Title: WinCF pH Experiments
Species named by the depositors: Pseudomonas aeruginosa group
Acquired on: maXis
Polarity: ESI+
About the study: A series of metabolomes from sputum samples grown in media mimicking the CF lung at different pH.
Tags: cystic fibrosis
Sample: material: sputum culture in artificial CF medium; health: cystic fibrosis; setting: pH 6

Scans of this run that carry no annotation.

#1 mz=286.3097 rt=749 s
93.057, 0.16 / 111.043, 0.15
129.068, 0.15 / 142.159, 0.28
146.061, 0.42 / 147.066, 0.27
152.116, 0.16 / 155.072, 0.18
174.052, 0.14 / 175.063, 1.00
184.074, 0.13 / 186.055, 0.99
188.071, 0.29 / 189.077, 0.17
190.083, 0.25 / 200.062, 0.17
211.123, 0.15 / 226.087, 0.23
230.129, 0.14 / 242.129, 0.14
254.967, 0.14 / 255.154, 0.18

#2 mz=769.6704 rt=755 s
85.048, 0.15 / 110.072, 0.15
115.074, 0.12 / 124.089, 0.12
125.134, 0.14 / 148.980, 0.13
184.084, 0.12 / 207.028, 0.14
225.274, 0.13 / 260.165, 1.00
261.168, 0.15 / 262.175, 0.20
341.158, 0.15 / 341.320, 0.14
431.272, 0.12 / 435.273, 0.12
510.561, 0.18 / 511.559, 0.35
515.289, 0.14 / 576.408, 0.12
643.522, 0.30 / 730.478, 0.13

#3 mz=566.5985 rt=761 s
95.086, 0.64 / 127.114, 0.55
129.112, 0.58 / 165.091, 0.69
173.121, 1.00 / 201.051, 0.60
205.102, 0.59 / 240.262, 0.54
242.306, 0.55 / 275.052, 0.81
282.280, 0.67 / 285.299, 0.54
288.312, 0.52 / 289.187, 0.55
293.162, 0.53 / 300.343, 0.52
351.348, 0.52 / 506.561, 0.53
510.546, 0.60 / 563.396, 0.88
564.526, 0.74 / 564.605, 0.58

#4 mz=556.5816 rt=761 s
133.104, 0.17 / 176.068, 0.16
207.091, 0.16 / 235.132, 0.14
261.166, 0.13 / 295.314, 0.13
301.146, 0.14 / 353.210, 0.13
508.552, 0.19 / 509.542, 0.20
512.565, 0.13 / 514.567, 0.14
515.325, 0.18 / 529.572, 0.14
535.526, 0.17 / 536.578, 0.26
553.492, 0.12 / 553.582, 0.14
553.614, 0.13 / 554.567, 0.35
554.606, 0.14 / 556.578, 1.00

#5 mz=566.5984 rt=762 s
109.104, 0.37 / 149.128, 0.46
158.964, 0.40 / 172.173, 0.42
191.184, 0.44 / 223.100, 0.44
252.261, 0.43 / 264.278, 0.52
279.155, 0.44 / 282.283, 0.65
286.304, 1.00 / 296.343, 0.50
298.286, 0.44 / 299.156, 0.39
300.291, 0.75 / 337.234, 0.49
461.390, 0.39 / 473.220, 0.48
508.541, 0.43 / 510.559, 0.40
563.543, 0.47 / 564.608, 0.42

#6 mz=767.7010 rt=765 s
164.009, 0.08 / 184.076, 0.07
200.026, 0.04 / 258.144, 0.08
259.908, 0.04 / 260.165, 1.00
261.103, 0.05 / 261.167, 0.38
263.162, 0.05 / 278.873, 0.06
295.204, 0.06 / 295.245, 0.06
331.190, 0.05 / 467.377, 0.05
508.540, 0.07 / 509.539, 0.15
510.557, 0.15 / 511.557, 0.18
540.598, 0.04 / 625.518, 0.06
643.515, 0.08 / 764.633, 0.06

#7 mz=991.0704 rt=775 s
124.087, 0.03 / 132.136, 0.04
244.810, 0.03 / 287.025, 0.03
398.120, 0.03 / 416.991, 0.03
452.481, 0.03 / 480.519, 0.05
482.436, 0.03 / 482.530, 1.00
483.533, 0.34 / 484.425, 0.03
484.534, 0.11 / 508.543, 0.07
509.549, 0.03 / 510.569, 0.06
513.566, 0.04 / 522.592, 0.04
523.594, 0.04 / 579.539, 0.03
851.657, 0.04

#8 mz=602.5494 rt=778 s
97.074, 0.20 / 110.074, 0.19
117.089, 0.16 / 123.092, 0.21
124.036, 0.18 / 124.083, 0.19
133.088, 0.25 / 204.135, 0.19
237.182, 0.16 / 253.140, 0.17
265.138, 0.19 / 286.304, 0.18
291.229, 0.17 / 311.292, 0.16
312.298, 0.26 / 322.241, 0.19
543.458, 0.17 / 569.656, 0.16
599.304, 0.16 / 599.671, 0.21
600.626, 0.20 / 602.543, 1.00

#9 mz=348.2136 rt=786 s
108.081, 0.07 / 109.073, 0.08
148.087, 0.53 / 149.089, 0.10
149.983, 0.08 / 157.126, 0.09
164.896, 0.09 / 165.111, 0.11
185.967, 0.07 / 206.093, 0.07
206.137, 0.20 / 207.124, 0.10
209.129, 0.07 / 223.015, 0.07
228.150, 0.11 / 230.139, 1.00
231.142, 0.32 / 235.175, 0.07
248.117, 0.07 / 248.148, 0.23
249.136, 0.11 / 309.156, 0.09

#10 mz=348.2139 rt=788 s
125.076, 0.04 / 148.087, 0.33
163.102, 0.05 / 165.112, 0.08
189.111, 0.04 / 189.995, 0.04
191.089, 0.04 / 206.136, 0.07
207.126, 0.05 / 230.139, 1.00
231.140, 0.12 / 232.118, 0.05
232.157, 0.05 / 248.149, 0.05
249.144, 0.04 / 249.153, 0.04
250.147, 0.04 / 261.114, 0.05
269.206, 0.04 / 288.167, 0.04
290.165, 0.05 / 306.158, 0.04

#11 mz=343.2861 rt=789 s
115.901, 0.12 / 116.068, 0.09
124.998, 0.12 / 184.073, 1.00
184.098, 0.10 / 185.071, 0.09
193.071, 0.11 / 195.140, 0.11
201.079, 0.09 / 208.099, 0.12
208.891, 0.13 / 211.169, 0.11
234.133, 0.11 / 241.083, 0.12
248.189, 0.15 / 258.126, 0.15
264.268, 0.30 / 265.264, 0.09
273.180, 0.11 / 301.187, 0.14
341.209, 0.10 / 341.268, 0.09

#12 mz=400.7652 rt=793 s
174.991, 0.06 / 184.074, 1.00
185.075, 0.07 / 185.107, 0.07
189.049, 0.06 / 199.050, 0.06
210.068, 0.06 / 212.081, 0.06
256.004, 0.06 / 276.092, 0.07
287.146, 0.09 / 293.157, 0.14
294.157, 0.22 / 295.150, 0.10
300.160, 0.08 / 301.160, 0.10
303.152, 0.09 / 313.210, 0.06
338.985, 0.06 / 351.725, 0.07
364.229, 0.06 / 379.747, 0.09

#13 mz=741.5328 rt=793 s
127.150, 0.06 / 137.138, 0.06
145.999, 0.07 / 162.956, 0.12
163.961, 0.06 / 164.009, 0.09
182.018, 0.10 / 184.074, 1.00
186.082, 0.07 / 247.239, 0.06
258.292, 0.06 / 337.274, 0.07
469.784, 0.06 / 599.500, 0.07
603.531, 0.35 / 604.537, 0.26
682.457, 0.36 / 683.476, 0.14
697.461, 0.06 / 723.508, 0.07
725.558, 0.08 / 741.523, 0.16
